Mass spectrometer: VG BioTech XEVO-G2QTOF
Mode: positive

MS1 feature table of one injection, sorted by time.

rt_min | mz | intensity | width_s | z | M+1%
4.74 | 692.225 | 1.8e2 | 4 | - | -
4.74 | 693.244 | 1.4e2 | 5 | - | -
4.74 | 154.991 | 1.2e2 | 3 | - | -
4.74 | 583.221 | 1.2e2 | 3 | - | -
4.74 | 633.220 | 2.0e2 | 5 | - | -
4.74 | 692.256 | 1.8e2 | 2 | 1 | 42
4.74 | 495.158 | 1.5e2 | 1 | - | -
4.74 | 877.957 | 1.4e2 | 3 | - | -
4.74 | 141.089 | 1.2e2 | 7 | - | -
4.75 | 606.267 | 1.6e2 | 11 | - | -
4.75 | 1006.165 | 1.7e2 | 6 | - | -
4.75 | 1007.407 | 1.2e2 | 6 | - | -
4.76 | 427.166 | 1.5e2 | 4 | - | -
4.79 | 763.257 | 2.8e2 | 5 | - | -
4.79 | 143.108 | 1.3e2 | 8 | - | -
4.80 | 433.113 | 3.3e2 | 5 | - | -
4.80 | 836.314 | 2.6e2 | 5 | - | -
4.81 | 379.107 | 3.6e2 | 5 | - | -
4.81 | 128.949 | 1.9e2 | 5 | - | -
4.81 | 607.149 | 1.2e2 | 7 | - | -
4.82 | 102.033 | 1.7e2 | 3 | - | -
4.83 | 630.215 | 1.7e2 | 2 | - | -
4.83 | 151.100 | 1.2e2 | 2 | - | -
4.84 | 562.410 | 1.8e2 | 2 | - | -
4.85 | 245.117 | 2.1e2 | 3 | - | -
4.85 | 125.095 | 2.9e2 | 7 | - | -
4.85 | 207.160 | 2.0e2 | 3 | - | -
4.85 | 199.988 | 1.7e2 | 3 | - | -
4.86 | 128.951 | 2.6e2 | 5 | - | -
4.86 | 158.001 | 1.8e2 | 9 | - | -
4.86 | 209.155 | 1.8e2 | 8 | - | -
4.86 | 887.288 | 1.5e2 | 3 | - | -
4.86 | 184.989 | 1.3e2 | 5 | - | -
4.86 | 301.625 | 2.3e2 | 3 | - | -
4.86 | 609.165 | 2.0e2 | 4 | - | -
4.86 | 182.986 | 1.4e2 | 6 | - | -
4.87 | 111.521 | 1.4e2 | 8 | - | -
4.87 | 130.009 | 1.4e2 | 8 | - | -
4.87 | 211.136 | 1.1e2 | 6 | - | -
4.88 | 630.205 | 2.1e2 | 2 | - | -
4.88 | 778.233 | 1.3e2 | 4 | - | -
4.88 | 554.244 | 1.3e2 | 2 | - | -
4.88 | 627.172 | 1.2e2 | 2 | - | -
4.89 | 130.967 | 3.7e2 | 5 | - | -
4.89 | 171.992 | 2.2e2 | 8 | - | -
4.89 | 148.059 | 1.5e2 | 8 | - | -
4.89 | 468.238 | 1.4e2 | 2 | - | -
4.89 | 509.180 | 2.8e2 | 2 | - | -
4.89 | 428.201 | 2.7e2 | 3 | - | -
4.89 | 483.207 | 2.5e2 | 2 | - | -
4.89 | 511.191 | 1.9e2 | 2 | - | -
4.89 | 607.157 | 1.7e2 | 3 | - | -
4.89 | 155.106 | 1.1e2 | 5 | - | -
4.90 | 609.170 | 3.9e2 | 4 | - | -
4.90 | 553.254 | 3.0e2 | 5 | - | -
4.90 | 429.205 | 1.8e2 | 1 | - | -
4.90 | 421.184 | 1.4e2 | 3 | - | -
4.90 | 190.959 | 1.3e2 | 3 | - | -
4.90 | 501.212 | 2.1e2 | 5 | - | -
4.90 | 655.159 | 2.0e2 | 3 | - | -
4.91 | 593.170 | 1.3e2 | 3 | - | -
4.91 | 609.151 | 2.2e2 | 3 | - | -
4.91 | 509.194 | 1.9e2 | 4 | - | -
4.91 | 184.169 | 1.9e2 | 4 | - | -
4.91 | 545.208 | 1.5e2 | 3 | - | -
4.91 | 618.249 | 1.4e2 | 3 | - | -
4.94 | 439.199 | 3.1e2 | 4 | - | -
4.94 | 133.101 | 1.4e2 | 3 | - | -
4.94 | 197.116 | 1.4e2 | 5 | - | -
4.94 | 545.194 | 1.2e2 | 4 | - | -
4.94 | 112.018 | 3.7e2 | 9 | - | -
4.94 | 618.241 | 2.0e2 | 4 | - | -
4.94 | 581.195 | 3.1e2 | 1 | - | -
4.94 | 191.146 | 2.5e2 | 4 | - | -
4.94 | 182.986 | 1.5e2 | 2 | - | -
4.95 | 457.208 | 2.0e2 | 5 | - | -
4.95 | 630.270 | 2.6e2 | 2 | - | -
4.95 | 648.173 | 1.5e2 | 1 | - | -
4.95 | 339.249 | 1.3e2 | 2 | - | -
4.96 | 509.173 | 3.0e2 | 2 | - | -
4.96 | 163.042 | 2.6e2 | 1 | - | -
4.96 | 582.215 | 1.4e2 | 4 | - | -
4.96 | 620.245 | 3.0e2 | 1 | - | -
4.97 | 620.261 | 2.3e2 | 4 | - | -
4.97 | 130.967 | 2.5e2 | 2 | - | -
4.97 | 835.287 | 2.3e2 | 1 | - | -
4.97 | 563.188 | 1.3e2 | 2 | - | -
4.97 | 528.194 | 1.2e2 | 4 | - | -
4.98 | 163.035 | 2.3e2 | 2 | - | -
4.98 | 510.176 | 1.2e2 | 2 | - | -
4.98 | 648.225 | 1.7e2 | 1 | - | -
4.98 | 153.124 | 1.5e2 | 1 | - | -
4.98 | 450.116 | 1.3e2 | 2 | - | -
4.99 | 171.144 | 1.4e2 | 2 | - | -
4.99 | 777.240 | 1.3e2 | 2 | - | -
4.99 | 607.151 | 3.1e2 | 1 | - | -
4.99 | 130.963 | 2.8e2 | 1 | - | -
4.99 | 156.992 | 1.4e2 | 3 | - | -
4.99 | 805.305 | 3.1e2 | 3 | - | -
4.99 | 627.186 | 1.8e2 | 1 | - | -
5.00 | 169.975 | 3.3e2 | 1 | - | -
5.00 | 158.002 | 2.0e2 | 1 | - | -
5.00 | 199.988 | 1.5e2 | 2 | - | -
5.00 | 154.989 | 1.4e2 | 2 | - | -
5.00 | 545.176 | 1.2e2 | 2 | - | -
5.00 | 184.987 | 1.1e2 | 4 | - | -
5.00 | 581.214 | 1.1e2 | 3 | - | -
5.00 | 139.111 | 1.3e2 | 3 | - | -
5.00 | 128.951 | 2.7e2 | 4 | - | -
5.00 | 110.018 | 2.5e2 | 2 | - | -
5.00 | 102.033 | 2.2e2 | 2 | - | -
5.00 | 777.258 | 2.1e2 | 2 | - | -
5.00 | 565.182 | 1.9e2 | 1 | - | -
5.00 | 481.199 | 1.3e2 | 1 | - | -
5.00 | 511.185 | 1.2e2 | 1 | - | -
5.01 | 195.135 | 1.8e2 | 1 | - | -
5.01 | 646.264 | 1.2e2 | 2 | - | -
5.01 | 393.130 | 3.9e2 | 2 | - | -
5.01 | 533.187 | 2.1e2 | 1 | - | -
5.01 | 186.959 | 2.0e2 | 2 | - | -
5.01 | 834.260 | 2.0e2 | 1 | - | -
5.01 | 158.006 | 1.3e2 | 2 | - | -
5.01 | 171.992 | 2.4e2 | 4 | - | -
5.01 | 646.276 | 1.4e2 | 1 | - | -
5.01 | 169.122 | 2.2e2 | 2 | - | -
5.01 | 839.327 | 1.5e2 | 2 | - | -
5.03 | 171.151 | 2.4e2 | 3 | - | -
5.03 | 393.237 | 1.5e2 | 3 | - | -
5.04 | 547.200 | 1.9e2 | 5 | - | -
5.04 | 610.142 | 1.7e2 | 8 | - | -
5.05 | 761.126 | 2.7e2 | 10 | - | -
5.05 | 181.123 | 2.1e2 | 6 | - | -
5.05 | 1249.338 | 1.7e2 | 6 | - | -
5.05 | 663.114 | 1.2e2 | 4 | - | -
5.05 | 190.960 | 1.2e2 | 9 | - | -
5.06 | 529.208 | 3.9e2 | 7 | - | -
5.06 | 529.183 | 3.5e2 | 7 | - | -
5.06 | 1251.301 | 3.2e2 | 4 | - | -
5.06 | 163.038 | 2.8e2 | 22 | - | -
5.06 | 765.133 | 2.5e2 | 5 | - | -
5.06 | 666.184 | 2.1e2 | 5 | - | -
5.06 | 547.212 | 2.1e2 | 7 | - | -
5.06 | 169.127 | 1.3e2 | 7 | - | -
5.06 | 139.113 | 1.3e2 | 7 | - | -
5.10 | 191.144 | 3.8e2 | 7 | - | -
5.10 | 1169.338 | 2.2e2 | 5 | - | -
5.10 | 155.107 | 1.9e2 | 6 | - | -
5.10 | 485.255 | 1.7e2 | 6 | - | -
5.11 | 209.152 | 1.4e2 | 14 | - | -
5.12 | 539.206 | 1.3e2 | 10 | - | -
5.13 | 642.195 | 2.9e2 | 3 | - | -
5.13 | 169.976 | 2.7e2 | 3 | - | -
5.13 | 512.193 | 1.9e2 | 6 | - | -
5.17 | 663.106 | 3.6e2 | 5 | 1 | 40
5.17 | 581.208 | 3.5e2 | 7 | - | -
5.17 | 1115.317 | 2.8e2 | 3 | - | -
5.17 | 623.152 | 1.5e2 | 7 | - | -
5.17 | 650.166 | 1.5e2 | 5 | - | -
5.19 | 663.128 | 2.7e2 | 7 | - | -
5.19 | 380.262 | 1.4e2 | 6 | - | -
5.20 | 539.218 | 1.2e2 | 11 | - | -
5.23 | 112.014 | 1.6e2 | 6 | - | -
5.26 | 690.222 | 2.0e2 | 6 | - | -
5.26 | 1117.338 | 1.4e2 | 6 | - | -
5.26 | 195.139 | 1.1e2 | 8 | - | -
5.27 | 573.147 | 3.5e2 | 9 | - | -
5.27 | 579.193 | 2.3e2 | 3 | - | -
5.27 | 595.189 | 2.1e2 | 8 | - | -
5.27 | 211.132 | 1.6e2 | 11 | - | -
5.27 | 163.041 | 1.3e2 | 11 | - | -
5.27 | 225.153 | 1.3e2 | 11 | - | -
5.29 | 1120.335 | 2.8e2 | 7 | - | -
5.29 | 819.305 | 2.0e2 | 8 | - | -
5.31 | 747.137 | 2.4e2 | 8 | - | -
5.31 | 747.115 | 1.5e2 | 7 | - | -
5.31 | 750.131 | 1.1e2 | 8 | - | -
5.33 | 527.187 | 3.1e2 | 8 | - | -
5.33 | 631.277 | 2.7e2 | 6 | - | -
5.36 | 583.227 | 2.5e2 | 5 | - | -
5.36 | 646.280 | 1.7e2 | 8 | - | -
5.38 | 171.147 | 1.7e2 | 8 | - | -
5.38 | 441.294 | 1.2e2 | 3 | - | -
5.39 | 130.965 | 2.2e2 | 8 | - | -
5.39 | 628.263 | 2.0e2 | 3 | - | -
5.39 | 449.097 | 1.6e2 | 8 | - | -
5.39 | 650.200 | 1.4e2 | 8 | - | -
5.39 | 611.182 | 1.3e2 | 3 | - | -
5.40 | 619.269 | 1.2e2 | 4 | - | -
5.40 | 130.968 | 2.7e2 | 6 | - | -
5.40 | 463.197 | 2.7e2 | 3 | - | -
5.40 | 442.273 | 2.6e2 | 3 | - | -
5.40 | 190.959 | 1.3e2 | 13 | - | -
5.41 | 112.018 | 2.3e2 | 11 | - | -
5.41 | 169.086 | 1.7e2 | 7 | - | -
5.41 | 549.231 | 1.1e2 | 4 | - | -
5.42 | 155.106 | 3.3e2 | 3 | - | -
5.42 | 504.269 | 1.4e2 | 2 | - | -
5.42 | 549.212 | 1.4e2 | 7 | - | -
5.42 | 287.049 | 1.4e2 | 2 | - | -
5.43 | 127.038 | 1.7e2 | 9 | - | -
5.43 | 147.932 | 1.4e2 | 10 | - | -
5.44 | 110.017 | 2.0e2 | 4 | - | -
5.44 | 195.139 | 1.6e2 | 15 | - | -
5.44 | 513.224 | 1.4e2 | 7 | - | -
5.45 | 593.171 | 3.2e2 | 8 | - | -
5.45 | 186.955 | 2.0e2 | 5 | - | -
5.45 | 174.076 | 1.5e2 | 5 | - | -
5.45 | 209.154 | 1.4e2 | 6 | - | -
5.45 | 85.027 | 1.2e2 | 5 | - | -
5.45 | 639.207 | 3.5e2 | 8 | - | -
5.45 | 259.081 | 2.7e2 | 4 | - | -
5.45 | 557.141 | 1.5e2 | 4 | - | -
5.45 | 109.100 | 1.5e2 | 4 | - | -
5.47 | 513.210 | 2.4e2 | 8 | - | -
5.47 | 555.136 | 2.1e2 | 5 | - | -
5.47 | 504.214 | 1.8e2 | 5 | - | -
5.47 | 171.136 | 1.8e2 | 5 | - | -
5.47 | 581.214 | 1.3e2 | 7 | - | -
5.50 | 587.233 | 1.5e2 | 7 | - | -
5.52 | 1171.347 | 2.4e2 | 5 | - | -
5.52 | 481.186 | 1.4e2 | 9 | - | -
5.52 | 1290.357 | 1.3e2 | 5 | - | -
5.55 | 500.196 | 2.0e2 | 8 | - | -
5.55 | 183.137 | 1.6e2 | 7 | - | -
5.55 | 1287.254 | 1.5e2 | 8 | - | -
5.55 | 188.959 | 1.4e2 | 9 | - | -
5.55 | 211.169 | 1.2e2 | 10 | - | -
5.57 | 745.165 | 1.2e2 | 11 | - | -
5.58 | 449.108 | 2.0e2 | 13 | - | -
5.59 | 630.274 | 2.4e2 | 7 | - | -
5.60 | 184.987 | 1.4e2 | 5 | - | -
5.63 | 454.261 | 1.7e2 | 3 | - | -
5.63 | 609.177 | 1.4e2 | 6 | - | -
5.63 | 580.208 | 1.4e2 | 3 | - | -
5.63 | 580.185 | 2.5e2 | 8 | - | -
5.63 | 186.957 | 1.9e2 | 4 | - | -
5.63 | 675.225 | 2.9e2 | 3 | - | -
5.63 | 454.273 | 1.7e2 | 1 | - | -
5.63 | 239.163 | 1.4e2 | 1 | - | -
5.63 | 157.123 | 1.2e2 | 4 | - | -
5.64 | 153.128 | 2.2e2 | 12 | - | -
5.64 | 225.151 | 2.0e2 | 2 | - | -
5.64 | 169.085 | 1.3e2 | 5 | - | -
5.64 | 188.199 | 3.1e2 | 1 | - | -
5.64 | 139.107 | 1.4e2 | 2 | - | -
5.65 | 112.018 | 3.6e2 | 7 | - | -
5.65 | 545.214 | 2.9e2 | 1 | - | -
5.65 | 1290.143 | 2.0e2 | 3 | - | -
5.65 | 171.142 | 1.5e2 | 3 | - | -
5.66 | 110.020 | 2.8e2 | 4 | - | -
5.66 | 307.263 | 1.4e2 | 4 | - | -
5.66 | 1289.834 | 3.8e2 | 4 | 1 | 29
5.66 | 169.977 | 1.6e2 | 17 | - | -
5.66 | 111.522 | 1.4e2 | 3 | - | -
5.67 | 1290.176 | 2.3e2 | 5 | - | -
5.67 | 190.958 | 1.3e2 | 8 | - | -
5.67 | 449.116 | 1.2e2 | 3 | - | -
5.67 | 967.370 | 1.1e2 | 4 | - | -
5.68 | 545.221 | 2.6e2 | 3 | - | -
5.68 | 128.949 | 1.6e2 | 4 | - | -
5.69 | 325.109 | 1.8e2 | 3 | - | -
5.69 | 639.159 | 1.4e2 | 3 | - | -
5.70 | 312.571 | 2.4e2 | 4 | - | -
5.70 | 657.192 | 2.3e2 | 4 | - | -
5.70 | 557.202 | 1.8e2 | 3 | - | -
5.70 | 481.181 | 1.5e2 | 2 | - | -
5.70 | 1289.169 | 1.2e2 | 5 | - | -
5.70 | 566.147 | 2.7e2 | 3 | - | -
5.70 | 311.571 | 2.0e2 | 3 | - | -
5.70 | 546.225 | 1.8e2 | 2 | - | -
5.70 | 618.299 | 1.7e2 | 3 | - | -
5.70 | 128.953 | 1.4e2 | 8 | - | -
5.70 | 333.082 | 1.3e2 | 4 | - | -
5.70 | 459.157 | 1.2e2 | 4 | - | -
5.71 | 494.187 | 2.4e2 | 2 | - | -
5.71 | 90.503 | 1.2e2 | 6 | - | -
5.72 | 493.192 | 3.6e2 | 5 | - | -
5.72 | 595.191 | 3.3e2 | 5 | 1 | 43
5.72 | 567.164 | 2.1e2 | 3 | - | -
5.72 | 567.242 | 1.1e2 | 5 | - | -
5.73 | 186.959 | 2.6e2 | 2 | - | -
5.73 | 646.266 | 1.8e2 | 2 | - | -
5.73 | 158.001 | 1.5e2 | 4 | - | -
5.73 | 621.179 | 2.8e2 | 4 | - | -
5.73 | 565.208 | 2.0e2 | 4 | 1 | 38
5.73 | 325.086 | 1.5e2 | 2 | - | -
5.73 | 153.127 | 1.5e2 | 5 | - | -
5.73 | 169.121 | 1.3e2 | 5 | - | -
5.74 | 595.182 | 3.7e2 | 4 | - | -
5.74 | 130.966 | 2.7e2 | 9 | - | -
5.74 | 188.956 | 2.4e2 | 3 | - | -
5.74 | 449.103 | 2.0e2 | 7 | - | -
5.77 | 606.237 | 3.7e2 | 3 | 1 | 38
5.77 | 639.188 | 2.0e2 | 6 | - | -
5.77 | 433.165 | 1.2e2 | 5 | - | -
5.77 | 211.137 | 1.1e2 | 5 | - | -
5.78 | 548.194 | 1.5e2 | 4 | - | -
5.78 | 541.206 | 2.4e2 | 6 | - | -
5.78 | 680.204 | 1.4e2 | 2 | - | -
5.79 | 139.988 | 1.2e2 | 4 | - | -
5.80 | 135.116 | 1.7e2 | 9 | - | -
5.81 | 745.134 | 2.6e2 | 8 | - | -
5.81 | 649.388 | 1.5e2 | 2 | - | -
5.81 | 567.216 | 1.5e2 | 9 | - | -
5.81 | 225.147 | 1.2e2 | 5 | - | -
5.82 | 748.146 | 2.3e2 | 4 | - | -
5.82 | 153.130 | 1.7e2 | 10 | - | -
5.82 | 177.056 | 1.4e2 | 7 | - | -
5.84 | 591.154 | 2.4e2 | 9 | - | -
5.84 | 265.177 | 1.3e2 | 9 | - | -
5.86 | 747.121 | 3.5e2 | 7 | - | -
5.86 | 493.191 | 3.0e2 | 7 | - | -
5.86 | 459.177 | 2.5e2 | 6 | - | -
5.86 | 793.106 | 1.7e2 | 6 | - | -
5.86 | 750.123 | 1.3e2 | 6 | - | -
5.86 | 749.091 | 1.2e2 | 7 | - | -
5.90 | 171.143 | 2.0e2 | 10 | - | -
5.92 | 169.087 | 1.8e2 | 9 | - | -
5.92 | 277.214 | 1.4e2 | 6 | - | -
5.93 | 644.386 | 1.7e2 | 4 | - | -
5.94 | 163.040 | 3.5e2 | 12 | 1 | 15
5.94 | 643.398 | 2.5e2 | 3 | - | -
5.94 | 171.150 | 1.7e2 | 2 | - | -
5.95 | 909.450 | 2.8e2 | 4 | 1 | 85
5.95 | 565.197 | 2.3e2 | 16 | - | -
5.95 | 545.183 | 1.7e2 | 5 | - | -
5.95 | 661.401 | 1.6e2 | 4 | - | -
5.95 | 295.227 | 1.3e2 | 8 | - | -
5.96 | 147.929 | 1.4e2 | 8 | - | -
5.97 | 110.023 | 2.3e2 | 3 | - | -
5.97 | 269.639 | 2.3e2 | 3 | - | -
5.97 | 601.286 | 1.9e2 | 2 | 1 | 34
5.97 | 612.196 | 1.8e2 | 3 | - | -
5.97 | 537.226 | 1.7e2 | 4 | - | -
5.97 | 537.209 | 1.7e2 | 3 | - | -
5.97 | 158.001 | 1.6e2 | 9 | - | -
5.98 | 223.168 | 1.3e2 | 6 | - | -
5.99 | 589.223 | 1.9e2 | 3 | - | -
5.99 | 232.671 | 1.5e2 | 2 | - | -
6.00 | 163.034 | 1.9e2 | 5 | - | -
6.00 | 492.177 | 3.8e2 | 4 | - | -
6.00 | 570.231 | 1.8e2 | 3 | - | -
6.00 | 135.115 | 1.3e2 | 6 | - | -
6.00 | 777.357 | 1.2e2 | 4 | - | -
6.00 | 90.503 | 1.2e2 | 6 | - | -
6.01 | 303.565 | 2.2e2 | 3 | - | -
6.01 | 573.256 | 1.6e2 | 4 | - | -
6.04 | 550.201 | 1.3e2 | 4 | - | -
6.05 | 154.992 | 1.3e2 | 6 | - | -
6.05 | 147.115 | 1.2e2 | 6 | - | -
6.06 | 151.110 | 2.5e2 | 5 | - | -
6.06 | 139.988 | 2.0e2 | 5 | - | -
6.06 | 133.103 | 1.7e2 | 1 | - | -
6.06 | 572.259 | 3.4e2 | 4 | - | -
6.06 | 193.126 | 2.4e2 | 5 | - | -
6.06 | 389.182 | 2.1e2 | 1 | - | -
6.06 | 239.164 | 1.1e2 | 4 | - | -
6.06 | 193.118 | 3.0e2 | 2 | - | -
6.06 | 223.990 | 1.5e2 | 1 | - | -
6.06 | 1083.467 | 1.3e2 | 2 | - | -
6.07 | 456.286 | 1.2e2 | 2 | - | -
6.07 | 183.137 | 1.2e2 | 2 | - | -
6.07 | 155.070 | 1.2e2 | 2 | - | -
6.07 | 543.274 | 1.2e2 | 5 | - | -
6.08 | 547.214 | 1.5e2 | 1 | - | -
6.08 | 503.211 | 1.4e2 | 1 | - | -
6.08 | 139.112 | 1.2e2 | 1 | - | -
6.08 | 169.978 | 2.9e2 | 2 | - | -
6.08 | 157.121 | 1.2e2 | 1 | - | -
6.08 | 186.982 | 1.2e2 | 2 | - | -
6.09 | 128.950 | 2.4e2 | 2 | - | -
6.09 | 211.129 | 2.1e2 | 1 | - | -
6.09 | 777.366 | 1.7e2 | 2 | - | -
6.09 | 389.199 | 1.6e2 | 5 | - | -
6.09 | 449.103 | 1.4e2 | 2 | - | -
6.09 | 209.153 | 1.2e2 | 3 | - | -
6.09 | 199.991 | 1.1e2 | 3 | - | -
6.09 | 195.138 | 1.4e2 | 1 | - | -
6.09 | 303.187 | 1.2e2 | 1 | - | -
6.10 | 483.215 | 2.1e2 | 1 | - | -
6.10 | 90.505 | 2.3e2 | 1 | - | -
6.10 | 777.379 | 2.1e2 | 3 | 1 | 53
6.10 | 190.958 | 1.3e2 | 2 | - | -
6.10 | 509.178 | 3.3e2 | 2 | - | -
6.10 | 182.984 | 1.6e2 | 4 | - | -
6.11 | 623.212 | 2.1e2 | 2 | - | -
6.11 | 148.059 | 1.7e2 | 1 | - | -
6.11 | 503.203 | 1.5e2 | 3 | - | -
6.12 | 389.189 | 2.9e2 | 6 | - | -
6.12 | 547.200 | 2.0e2 | 2 | - | -
6.12 | 511.205 | 1.1e2 | 1 | - | -
6.12 | 483.207 | 2.6e2 | 4 | - | -
6.12 | 153.123 | 2.0e2 | 2 | - | -
6.12 | 139.993 | 1.5e2 | 3 | - | -
6.12 | 188.952 | 1.1e2 | 2 | - | -
6.13 | 509.194 | 1.5e2 | 1 | - | -
6.13 | 209.153 | 1.3e2 | 2 | - | -
6.13 | 142.122 | 1.3e2 | 2 | - | -
6.13 | 89.506 | 1.1e2 | 1 | - | -
6.13 | 560.297 | 3.3e2 | 1 | - | -
